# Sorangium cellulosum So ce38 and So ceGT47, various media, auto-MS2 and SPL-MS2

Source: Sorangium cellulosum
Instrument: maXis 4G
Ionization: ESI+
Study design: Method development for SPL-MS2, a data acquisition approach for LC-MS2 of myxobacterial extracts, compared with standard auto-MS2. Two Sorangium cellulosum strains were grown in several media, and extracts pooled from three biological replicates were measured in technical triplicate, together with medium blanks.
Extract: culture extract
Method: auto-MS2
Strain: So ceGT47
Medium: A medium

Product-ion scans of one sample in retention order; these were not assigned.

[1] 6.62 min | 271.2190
# mass  Intensity (%)
153.019  10
165.020  5
169.065  8
187.075  4
197.060  20
200.047  5
201.054  5
215.070  100
216.074  16
225.054  11
227.068  5
229.049  6
243.065  96
244.068  15
253.050  44
254.053  9

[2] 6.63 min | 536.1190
# mass  Intensity (%)
183.149  5
211.144  6
226.120  20
240.169  5
243.065  7
255.132  9
268.164  20
269.169  6
271.061  100
272.066  8
276.137  13
277.118  12
278.121  5
294.142  11
310.213  11
339.239  8
351.197  6
368.233  5
374.171  18
391.196  33
392.198  12
393.249  10
411.260  5
450.270  7
468.281  6
490.269  6

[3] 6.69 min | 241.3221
# mass  Intensity (%)
154.161  7
163.119  5
168.175  43
169.179  7
182.155  13
184.120  9
213.197  100
214.201  10

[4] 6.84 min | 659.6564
# mass  Intensity (%)
183.150  7
211.144  17
217.133  8
245.128  9
302.150  100
303.152  19
358.211  9
449.216  13
455.265  6
546.269  9

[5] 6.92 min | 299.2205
# mass  Intensity (%)
225.054  7
226.063  7
227.070  12
228.077  10
238.063  17
240.078  12
243.101  43
244.106  7
254.057  22
255.065  58
256.070  14
266.059  6
271.099  7
283.060  100
284.066  52
285.073  10

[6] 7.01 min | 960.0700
# mass  Intensity (%)
193.160  6
205.158  11
207.175  14
215.181  8
219.174  5
233.190  8
249.185  4
305.085  8
323.096  5
381.314  7
403.335  5
409.345  8
421.345  48
422.348  15
427.355  4
439.355  100
440.359  30
441.363  6
457.367  71
458.369  20
579.365  4
597.374  10
598.379  4
615.387  13
616.390  5
633.398  5

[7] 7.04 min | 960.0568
# mass  Intensity (%)
189.163  5
203.180  5
205.159  6
207.175  18
215.180  6
219.175  8
233.189  8
263.202  7
305.087  10
309.121  7
323.096  5
339.089  5
381.315  8
399.323  7
403.334  5
409.346  14
421.344  53
422.348  22
423.358  4
427.354  5
439.356  100
440.360  36
441.365  10
457.366  75
458.369  23
459.371  8
597.374  9
615.388  11
616.388  6
633.395  5
727.897  5
728.125  6
728.396  5
779.025  5
787.642  5
884.110  7

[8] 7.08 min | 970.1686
# mass  Intensity (%)
242.150  8
299.171  10
313.186  10
514.259  9
561.299  9
646.323  8
727.639  10
727.892  8
728.141  12
745.402  7
781.748  7
782.095  22
782.426  7
835.917  8
836.430  8
849.037  8
908.474  10
908.802  8
909.143  9
909.464  9
925.505  8
927.469  12
932.489  11
934.979  25
935.476  21
935.977  19
936.486  12
957.655  7
958.827  8
960.516  9
964.178  13
964.514  16
965.177  9
966.511  9
967.502  7
970.183  100

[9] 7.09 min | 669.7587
# mass  Intensity (%)
185.165  10
213.160  79
214.163  9
227.175  17
231.169  14
281.223  6
312.227  5
326.244  100
327.247  21
344.254  5
411.331  8
425.312  14
439.327  51
440.330  14
538.395  22
539.399  8

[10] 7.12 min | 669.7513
# mass  Intensity (%)
185.165  9
199.183  6
213.160  71
214.163  10
227.176  18
231.171  11
281.224  5
326.243  100
327.247  27
340.258  6
344.255  6
411.333  10
425.311  15
439.327  57
440.331  8
510.402  5
538.394  20
539.400  7

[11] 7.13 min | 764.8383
# mass  Intensity (%)
197.128  21
211.144  11
227.176  19
295.060  8
310.208  6
324.229  17
325.232  8
328.222  100
329.225  25
356.143  6
407.265  13
437.310  13
538.358  75
539.361  23
761.397  5

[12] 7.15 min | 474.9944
# mass  Intensity (%)
169.098  25
188.071  100
189.074  16
201.123  29
205.097  61
217.135  14
229.119  41
235.106  15
238.119  10
245.130  23
246.124  21
254.187  12
255.134  12
263.102  17
269.187  8
282.181  33
283.185  16
292.128  53
293.131  12
316.165  30
326.170  12
351.203  9
360.154  13
369.212  29
376.185  24
377.191  13
387.200  9
397.208  13
401.256  11
431.189  10
473.237  19

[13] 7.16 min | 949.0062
# mass  Intensity (%)
254.185  9
282.181  28
292.129  7
316.163  15
351.202  16
360.156  8
369.211  21
376.186  25
377.187  7
388.151  8
397.206  8
429.248  8
431.191  13
464.284  8
473.238  17
492.281  9
510.290  23
516.282  16
526.264  7
544.275  52
545.281  17
555.291  8
573.302  100
574.306  37
575.306  9
597.322  12
629.364  16
630.368  10
639.346  8
657.359  67
658.362  27
720.370  23
721.370  11
726.379  13
744.390  39
745.395  20

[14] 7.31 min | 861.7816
# mass  Intensity (%)
169.097  9
229.115  7
245.130  6
254.186  7
282.181  33
283.183  10
316.167  12
318.180  26
376.185  22
377.188  7
388.151  11
429.249  7
431.193  11
464.282  8
473.237  21
474.243  6
486.269  100
487.273  28
492.281  6
510.289  16
516.280  16
517.286  8
544.275  48
545.280  17
607.362  9
617.672  6
618.001  7
629.361  23
630.368  6
633.337  21
634.340  11
639.349  8
657.359  61
658.361  28
699.359  6
843.439  7

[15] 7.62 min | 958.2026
# mass  Intensity (%)
177.038  5
191.180  11
203.180  4
207.177  5
215.181  4
217.159  4
219.174  5
231.174  8
243.175  5
245.190  6
261.185  12
305.086  6
309.118  5
329.248  6
379.301  6
397.308  6
407.332  4
419.330  17
420.333  10
421.344  9
437.340  100
438.343  30
439.352  19
440.359  5
455.350  81
456.353  38
457.363  13
458.369  4
473.360  4
613.372  13
614.374  9
631.383  5
770.675  5
771.179  6

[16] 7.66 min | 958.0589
# mass  Intensity (%)
231.173  6
261.185  9
329.247  5
397.309  8
419.329  30
420.334  9
437.341  94
438.344  32
439.350  9
455.351  100
456.354  39
457.359  5
473.360  11
595.361  8
613.372  15
614.375  7
631.381  7
649.395  5

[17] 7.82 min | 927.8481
# mass  Intensity (%)
207.174  8
217.160  4
219.175  7
225.075  8
257.190  4
279.107  10
285.224  5
287.075  5
289.215  5
305.086  6
379.299  7
397.309  8
407.326  8
419.330  17
420.332  11
421.341  5
437.340  91
438.343  30
439.350  7
455.350  100
456.354  25
457.360  6
565.385  4
595.359  8
613.372  12
614.375  5
631.379  6
649.391  5
686.324  4
726.138  4
738.688  5
803.685  6
803.934  5
828.926  4
899.999  6

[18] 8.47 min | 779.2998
# mass  Intensity (%)
236.110  62
237.114  17
293.098  62
293.131  100
294.102  10
294.134  18
295.130  6
311.107  17
332.109  7
380.163  16
398.177  9
507.195  5
567.211  31
568.213  9
569.208  8
585.222  32
586.223  8
603.233  5

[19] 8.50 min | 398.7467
# mass  Intensity (%)
210.131  11
236.111  100
237.114  16
238.106  7
340.167  6

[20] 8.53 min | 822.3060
# mass  Intensity (%)
188.056  10
236.110  70
237.114  12
275.088  8
293.097  100
293.131  93
294.101  19
294.134  22
311.108  21
362.150  5
380.162  18
398.173  11
506.193  7
512.167  7
530.180  10
567.210  38
568.213  17
569.211  5
585.221  80
586.221  26
587.224  8
603.231  9

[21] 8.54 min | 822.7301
# mass  Intensity (%)
188.056  10
236.111  51
237.114  12
275.087  4
293.098  92
293.131  100
294.101  12
294.134  16
295.128  5
311.108  26
380.163  17
398.173  12
506.194  8
512.170  7
524.205  5
530.181  9
567.209  46
568.213  13
569.214  5
585.221  75
586.224  24
587.223  7
603.231  7
604.231  4

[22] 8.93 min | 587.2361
# mass  Intensity (%)
216.049  7
236.110  100
237.114  17
238.108  7
259.093  9
265.138  6
277.102  35
293.131  46
294.134  13
295.113  6
569.226  5
576.666  5

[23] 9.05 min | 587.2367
# mass  Intensity (%)
236.110  100
237.113  15
238.105  7
265.135  7
277.102  7
293.131  50
294.133  14
364.173  5

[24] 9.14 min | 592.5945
# mass  Intensity (%)
262.253  30
263.256  6
264.265  6
280.263  100
281.267  22
282.272  5
323.281  4
394.292  6
430.314  10
442.315  12
443.320  5
460.326  8

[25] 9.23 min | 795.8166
# mass  Intensity (%)
236.111  96
237.112  13
238.108  6
293.132  100
294.135  20
380.164  20
381.164  7
398.174  31
399.177  5

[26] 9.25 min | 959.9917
# mass  Intensity (%)
163.060  6
203.179  9
217.196  6
221.190  6
247.206  6
315.267  6
321.081  7
339.091  5
383.329  6
405.351  13
423.361  81
424.365  31
425.368  4
441.371  100
442.374  34
443.378  5
455.351  9
581.382  7
599.392  17
600.396  8
617.403  5

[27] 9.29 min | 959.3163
# mass  Intensity (%)
163.059  5
177.039  5
177.163  4
189.163  5
201.162  5
203.179  10
207.176  5
217.195  8
219.175  10
221.189  7
233.190  7
245.190  5
247.205  5
261.185  4
315.268  6
321.080  8
339.089  7
383.329  8
405.350  12
406.357  6
411.360  5
423.361  100
424.364  33
425.367  6
437.340  14
438.341  12
441.371  94
442.374  27
443.380  7
455.350  56
456.353  17
581.382  4
599.391  24
600.397  8
613.372  5
617.405  6

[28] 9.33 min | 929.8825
# mass  Intensity (%)
163.062  5
177.039  6
203.179  9
207.173  4
217.195  9
219.174  8
221.191  15
233.190  6
243.210  4
247.205  9
295.102  4
365.319  6
405.350  12
406.355  5
423.361  93
424.364  33
441.372  100
442.376  31
443.380  5
581.383  5
599.391  18
600.397  10

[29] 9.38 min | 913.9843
# mass  Intensity (%)
159.028  5
203.179  7
207.174  7
217.195  4
219.173  5
221.189  9
229.195  6
233.189  5
247.205  6
279.109  5
305.085  13
323.094  5
329.285  4
383.330  8
384.334  4
405.349  12
406.353  5
407.360  5
423.361  98
424.364  37
425.368  7
441.371  100
442.374  33
443.377  7
582.381  5
599.391  22
600.395  7
617.402  4

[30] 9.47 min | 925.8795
# mass  Intensity (%)
189.165  5
203.180  6
221.189  5
229.196  10
230.199  5
297.257  8
305.085  7
309.116  5
365.317  4
405.350  23
406.354  14
423.361  100
424.364  31
425.364  8
441.373  8
581.383  16
582.385  7
599.393  10
600.394  4

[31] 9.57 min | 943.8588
# mass  Intensity (%)
177.165  5
191.179  5
203.178  17
204.181  6
215.179  7
217.195  11
219.175  11
221.191  10
233.187  9
247.205  9
305.086  13
309.116  9
323.096  8
365.318  5
383.329  9
384.334  6
405.348  12
406.353  7
423.361  100
424.364  50
425.373  11
441.371  87
442.375  37
443.381  5
581.380  7
599.391  20
600.395  8
601.398  6
615.337  6
617.405  5

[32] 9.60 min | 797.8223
# mass  Intensity (%)
159.029  5
163.060  5
201.164  5
203.179  10
207.173  5
217.195  14
219.175  6
221.190  8
233.190  6
247.205  7
315.268  5
365.320  5
383.330  6
405.349  10
411.362  6
423.361  100
424.364  29
441.371  74
442.375  28
443.378  5
599.391  13

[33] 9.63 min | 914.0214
# mass  Intensity (%)
203.179  9
217.195  6
219.175  5
221.190  6
225.075  4
233.190  5
247.205  5
279.107  6
305.086  6
315.267  4
383.330  6
405.350  11
423.362  87
424.364  30
425.367  5
441.372  100
442.375  34
443.378  6
599.393  15
600.395  6

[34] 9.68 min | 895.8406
# mass  Intensity (%)
177.164  7
203.180  12
217.195  11
229.196  20
243.085  6
257.226  7
271.237  6
273.057  7
279.108  6
297.258  9
305.086  8
365.320  15
393.352  6
405.349  26
406.353  13
423.361  100
424.364  51
425.368  6
441.372  19
442.377  12
443.372  5
581.385  16
582.386  8
599.396  14
600.400  12
605.438  12
617.402  16
635.416  21
636.416  19
737.480  6
767.457  24
768.461  8
769.464  6
781.470  14

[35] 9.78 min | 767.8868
# mass  Intensity (%)
159.029  7
177.164  5
189.164  5
193.159  5
195.174  5
203.180  13
207.176  4
215.180  5
217.196  12
219.174  9
221.191  15
229.196  7
233.190  9
236.111  19
237.113  5
247.205  12
273.060  4
275.238  5
293.132  6
301.251  5
315.267  6
383.330  7
405.351  13
406.354  5
411.361  6
423.362  100
424.365  34
425.368  7
441.372  98
442.375  30
443.379  5
599.393  15
600.396  6

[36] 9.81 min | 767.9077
# mass  Intensity (%)
159.029  5
189.163  6
203.179  13
205.158  5
207.174  8
215.179  5
217.196  9
219.049  4
219.176  7
221.191  8
233.190  6
247.206  11
255.211  4
313.250  4
315.267  6
329.284  4
365.319  4
382.177  4
383.329  6
405.351  11
411.364  5
423.361  97
424.364  33
425.367  5
441.371  100
442.375  30
443.380  5
581.385  6
599.393  16
600.395  4

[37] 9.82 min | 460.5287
# mass  Intensity (%)
250.253  7
262.253  13
263.255  4
280.263  100
281.266  25
442.316  4

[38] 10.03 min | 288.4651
# mass  Intensity (%)
270.279  100

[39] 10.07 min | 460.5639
# mass  Intensity (%)
250.254  11
262.253  15
263.256  6
280.263  100
281.266  26

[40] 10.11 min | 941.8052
# mass  Intensity (%)
219.175  9
231.176  5
233.191  6
245.189  9
259.205  5
305.086  6
306.089  5
313.254  6
381.314  8
409.346  7
421.345  49
422.349  18
423.356  6
439.356  100
440.359  48
441.364  7
457.366  6
597.376  13
598.380  4
